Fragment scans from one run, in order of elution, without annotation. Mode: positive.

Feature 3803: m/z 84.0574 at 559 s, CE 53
56.050 999
65.003 400
65.961 405

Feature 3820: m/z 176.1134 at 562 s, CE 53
85.075 40
98.078 82
100.094 51
101.069 93
111.065 51
111.081 401
129.105 999
176.114 39

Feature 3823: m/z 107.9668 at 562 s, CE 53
63.000 999
68.975 355

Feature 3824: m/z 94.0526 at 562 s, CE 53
52.019 999
66.438 554
67.042 684
68.570 587
69.852 548
83.129 599

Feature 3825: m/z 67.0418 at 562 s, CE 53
54.408 999

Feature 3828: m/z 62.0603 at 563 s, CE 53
62.060 999

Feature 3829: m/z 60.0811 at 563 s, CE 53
60.045 75
60.056 31
60.081 999

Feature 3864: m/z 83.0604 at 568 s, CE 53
74.097 253
83.060 999

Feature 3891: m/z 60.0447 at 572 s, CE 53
60.045 97
60.056 17
60.058 25
60.064 130
60.081 999

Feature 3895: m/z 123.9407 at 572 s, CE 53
59.068 315
61.065 51
77.091 999

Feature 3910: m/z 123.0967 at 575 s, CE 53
58.065 323
59.068 183
60.061 35
76.088 999
76.094 256
77.091 284
80.050 65
95.060 45

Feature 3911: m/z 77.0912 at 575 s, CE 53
57.052 39
59.068 999
60.057 69
61.065 361
77.091 572

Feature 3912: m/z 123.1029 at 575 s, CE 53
58.065 324
59.068 174
60.061 36
61.065 33
76.088 999
76.094 239
77.091 269
80.050 59
95.060 38

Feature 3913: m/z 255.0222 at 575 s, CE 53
59.068 437
63.972 75
77.091 999
90.903 137
92.003 308
153.953 79
182.983 80
213.996 284
232.007 233
255.023 274

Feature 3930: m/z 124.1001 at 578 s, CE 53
59.068 321
61.065 55
77.091 999

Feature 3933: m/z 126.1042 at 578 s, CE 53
59.068 259
61.065 39
77.091 999
81.045 37
92.005 43
97.093 34

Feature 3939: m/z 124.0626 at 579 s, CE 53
59.068 313
61.065 54
77.091 999

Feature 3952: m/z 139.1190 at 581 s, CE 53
74.087 138
92.110 999
121.040 279

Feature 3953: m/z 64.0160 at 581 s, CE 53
50.385 293
52.202 303
54.711 345
59.383 359
64.018 999

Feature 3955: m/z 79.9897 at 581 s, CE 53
78.850 571
80.050 999

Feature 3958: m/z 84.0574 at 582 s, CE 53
56.050 999
79.911 414

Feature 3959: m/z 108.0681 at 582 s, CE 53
63.000 999
63.197 312
66.461 260
68.572 377
85.818 302

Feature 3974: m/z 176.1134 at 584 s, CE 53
57.052 31
85.074 37
98.078 56
100.094 31
101.069 109
111.081 427
129.105 999
176.114 31

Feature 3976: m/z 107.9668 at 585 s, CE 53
62.743 394
63.000 999
67.138 383
78.779 349

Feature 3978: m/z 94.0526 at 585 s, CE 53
52.016 364
52.019 999
60.088 515
66.034 524
69.027 572
84.111 457

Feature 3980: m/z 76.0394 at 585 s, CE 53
53.718 107
58.065 999
59.556 117
63.339 117

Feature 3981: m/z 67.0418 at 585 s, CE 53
52.080 879
54.200 999
63.458 895
64.688 979

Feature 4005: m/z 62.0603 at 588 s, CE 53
50.931 65
51.078 74
51.980 63
52.199 68
52.673 73
53.159 71
53.185 75
53.504 74
53.667 73
54.246 80
55.676 71
56.130 91
56.534 70
56.824 78
58.113 70
59.264 76
60.068 79
62.060 999

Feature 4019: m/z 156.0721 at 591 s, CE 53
58.066 45
60.057 999
63.018 859
70.056 32
70.066 35
77.028 63
91.040 60
98.078 32
107.066 203
109.064 587
115.070 36
138.049 330
156.074 71

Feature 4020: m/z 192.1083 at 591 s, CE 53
57.052 42
70.056 125
98.078 999
101.069 396
111.065 59
114.073 122
127.076 318
130.068 366
145.100 745
151.062 104
156.074 109
174.085 337
192.109 74

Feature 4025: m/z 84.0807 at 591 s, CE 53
56.050 182
84.081 999

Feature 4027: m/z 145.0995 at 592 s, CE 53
58.066 40
62.929 999
70.056 52
98.078 386
103.956 66
114.073 37
121.966 674
127.076 86
145.100 114

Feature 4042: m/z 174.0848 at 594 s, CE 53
55.037 45
57.052 113
70.056 106
83.059 52
98.078 286
101.069 999
111.065 143
111.081 37
127.076 381
130.068 847
156.074 163
174.085 60

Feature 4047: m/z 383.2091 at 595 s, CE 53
57.052 62
70.056 115
92.001 50
98.078 999
101.069 473
111.065 63
114.073 140
127.076 294
130.068 329
145.100 581
156.074 104
174.085 168
192.109 708

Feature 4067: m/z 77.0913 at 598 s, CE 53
51.691 83
52.247 81
59.068 999
61.064 231
66.570 85
77.091 704

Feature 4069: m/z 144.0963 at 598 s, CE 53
62.930 205
71.981 143
92.005 187
97.074 999
98.078 189
98.096 800
113.070 147
126.073 256

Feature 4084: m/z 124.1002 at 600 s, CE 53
59.068 318
61.065 54
77.091 999

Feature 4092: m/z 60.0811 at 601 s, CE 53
60.045 60
60.056 164
60.081 999

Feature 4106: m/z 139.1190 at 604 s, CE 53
74.087 105
92.110 999
93.045 32
121.040 184

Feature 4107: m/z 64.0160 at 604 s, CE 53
50.499 284
53.357 331
64.019 999

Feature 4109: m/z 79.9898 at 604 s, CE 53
52.901 912
57.360 999
67.107 959

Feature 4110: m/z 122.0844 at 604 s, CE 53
75.076 999
105.070 108
122.085 170

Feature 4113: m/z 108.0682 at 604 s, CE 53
57.177 379
61.162 384
63.000 999
74.943 410
75.133 408
82.448 552
84.306 406
85.309 416
86.681 553

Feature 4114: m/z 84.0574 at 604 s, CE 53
56.050 999
75.912 584

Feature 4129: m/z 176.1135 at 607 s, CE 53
85.075 47
98.078 75
101.070 101
111.065 48
111.081 370
114.073 33
129.105 999
176.114 42

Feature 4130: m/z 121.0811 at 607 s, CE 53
74.072 999
75.076 221
121.081 207

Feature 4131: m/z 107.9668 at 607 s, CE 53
63.000 999
67.029 304
86.929 317

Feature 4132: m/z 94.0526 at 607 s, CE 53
52.019 999
69.365 491

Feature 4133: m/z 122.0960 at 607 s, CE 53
75.076 999

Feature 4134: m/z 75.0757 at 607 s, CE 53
50.015 11
52.943 11
73.060 25
75.076 999

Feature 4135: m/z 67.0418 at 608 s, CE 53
51.424 875
54.445 999

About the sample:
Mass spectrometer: Thermo Q Exactive Orbitrap
Run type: blank
Dataset: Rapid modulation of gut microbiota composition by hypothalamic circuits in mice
